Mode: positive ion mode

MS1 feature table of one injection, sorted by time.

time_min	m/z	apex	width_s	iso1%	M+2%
17.48	651.415	3.5e1	4	-	-
17.49	818.575	1.3e2	4	-	-
17.49	336.258	1.2e2	4	-	-
17.49	775.525	5.9e1	4	-	-
17.49	757.521	5.2e1	4	-	-
17.49	691.417	4.9e1	6	-	-
17.49	333.243	3.9e1	3	-	-
17.49	806.580	3.8e1	3	-	-
17.49	229.138	3.6e1	16	-	-
17.50	820.584	1.5e2	4	52	-
17.50	529.385	1.3e2	6	45	-
17.50	633.398	6.2e1	6	-	-
17.50	673.430	5.7e1	5	-	-
17.50	771.466	4.7e1	5	-	-
17.50	490.353	4.3e1	5	-	-
17.50	726.476	1.4e2	5	45	-
17.50	686.445	1.0e2	6	-	-
17.50	570.430	8.8e1	4	-	-
17.50	788.474	7.0e1	6	-	-
17.50	731.457	5.3e1	4	-	-
17.50	640.537	3.6e1	4	-	-
17.51	188.959	4.8e1	20	-	-
17.52	236.960	4.0e1	6	-	-
17.53	608.289	5.6e1	6	-	-
17.56	190.955	5.0e1	10	-	-
17.56	606.279	5.5e1	5	-	-
17.56	822.457	3.6e1	9	-	-
17.57	391.277	4.5e1	6	-	-
17.59	182.190	8.9e1	5	-	-
17.60	144.982	1.4e2	11	-	-
17.60	103.956	9.5e1	11	-	-
17.60	342.258	7.0e1	6	-	-
17.60	146.981	6.3e1	11	-	-
17.60	105.955	4.5e1	4	-	-
17.64	529.393	3.5e1	5	-	-
17.66	606.284	8.5e1	6	-	-
17.66	975.543	4.3e1	12	-	-
17.67	102.089	8.2e1	11	-	-
17.67	606.276	7.5e1	6	-	-
17.68	955.619	9.8e1	8	-	-
